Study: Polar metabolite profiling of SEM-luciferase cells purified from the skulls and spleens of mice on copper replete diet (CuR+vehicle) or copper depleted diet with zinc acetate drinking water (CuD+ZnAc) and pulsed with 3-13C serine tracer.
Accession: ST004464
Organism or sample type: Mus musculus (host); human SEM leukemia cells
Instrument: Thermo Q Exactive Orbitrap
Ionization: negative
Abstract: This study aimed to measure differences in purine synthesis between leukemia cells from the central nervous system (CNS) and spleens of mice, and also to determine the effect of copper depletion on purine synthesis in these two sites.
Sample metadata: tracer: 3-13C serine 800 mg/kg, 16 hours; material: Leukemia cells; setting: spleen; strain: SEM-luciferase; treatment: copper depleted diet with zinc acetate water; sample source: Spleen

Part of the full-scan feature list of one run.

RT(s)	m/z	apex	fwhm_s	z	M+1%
102	775.555	7.3e5	9	1	45
102	769.509	3.9e5	7	-	-
102	98.396	2.9e5	16	-	-
102	313.176	2.6e5	65	-	-
102	783.508	2.1e5	6	-	-
102	819.523	2.1e5	8	-	-
102	772.530	1.8e5	8	-	-
103	654.306	2.5e6	10	1	38
103	883.542	1.4e6	10	1	43
103	465.306	1.1e6	12	1	36
103	764.530	8.3e5	37	1	53
103	311.297	6.1e5	9	-	-
103	808.518	5.7e5	12	-	-
103	333.281	3.9e5	11	-	-
103	282.281	3.8e5	10	-	-
103	744.557	3.0e5	6	-	-
103	854.598	2.7e5	6	-	-
103	134.895	2.7e5	13	-	-
103	98.508	2.1e5	8	-	-
105	750.551	1.6e6	76	1	51
105	868.578	1.0e6	46	1	49
105	307.265	9.3e5	10	1	33
105	738.512	9.1e5	20	-	-
105	312.292	6.8e5	16	-	-
105	237.125	5.1e5	71	-	-
105	740.528	4.8e5	43	-	-
105	434.310	4.6e5	13	-	-
105	318.981	4.1e5	8	-	-
105	908.542	3.7e5	13	-	-
105	145.984	2.5e5	59	-	-
105	98.509	2.3e5	18	-	-
106	303.234	2.8e6	17	1	28
106	842.563	2.3e6	53	1	57
106	818.562	1.9e6	33	-	-
106	265.149	1.8e6	21	1	14
106	305.250	1.7e6	16	-	-
106	327.234	1.5e6	11	1	24
106	423.022	1.4e6	8	-	-
106	722.518	1.3e6	31	1	43
106	794.561	1.1e6	7	1	36
106	284.260	1.0e6	10	-	-
106	269.249	9.8e5	20	-	-
106	313.166	8.9e5	60	-	-
106	309.281	8.5e5	15	-	-
106	369.982	6.8e5	10	-	-
106	782.504	6.3e5	17	-	-
106	456.965	6.0e5	11	-	-
106	328.287	5.0e5	17	-	-
106	804.582	4.6e5	25	1	70
106	746.516	4.1e5	17	-	-
106	277.145	3.9e5	31	-	-
106	626.275	3.8e5	14	-	-
106	249.187	3.7e5	11	-	-
106	225.011	3.2e5	5	-	-
107	820.576	2.4e6	70	1	52
107	846.594	1.8e6	53	-	-
107	870.594	1.8e6	33	-	-
107	482.757	1.6e6	24	2	35
107	844.578	1.5e6	34	1	53
107	447.136	1.1e6	18	-	-
107	268.984	9.3e5	9	-	-
107	253.218	8.7e5	26	-	-
107	298.158	7.7e5	89	-	-
107	392.763	6.0e5	13	-	-
107	94.115	5.7e5	18	-	-
107	193.160	5.2e5	24	-	-
107	894.592	4.9e5	44	-	-
107	791.551	4.4e5	15	-	-
107	830.597	3.6e5	10	-	-
107	749.195	3.4e5	7	3	146
107	365.344	3.2e5	9	-	-
107	309.154	3.0e5	13	-	-
107	725.496	3.0e5	9	-	-
107	337.186	2.4e5	24	-	-
107	243.161	1.9e5	12	-	-
108	329.250	1.2e6	16	1	33
108	388.062	6.7e5	20	-	-
108	470.256	5.2e5	21	-	-
108	114.937	5.0e5	75	-	-
108	299.260	4.6e5	22	-	-
108	214.001	4.3e5	25	-	-
108	761.523	3.1e5	10	-	-
108	112.987	2.3e5	16	-	-
109	276.988	2.5e6	21	-	-
109	251.097	2.0e6	17	-	-
109	379.034	2.0e6	8	-	-
109	248.081	1.3e6	22	2	33
109	224.003	1.1e6	22	-	-
109	423.036	1.0e6	23	-	-
109	259.985	1.0e6	26	-	-
109	279.161	1.0e6	21	-	-
109	866.562	9.5e5	36	1	68
109	382.999	7.7e5	17	-	-
109	507.983	6.8e5	9	-	-
109	851.005	5.9e5	16	-	-
109	409.986	5.7e5	21	-	-
109	422.760	5.2e5	14	-	-
109	378.807	4.6e5	14	-	-
109	341.062	4.5e5	16	-	-
109	717.184	3.4e5	6	-	-
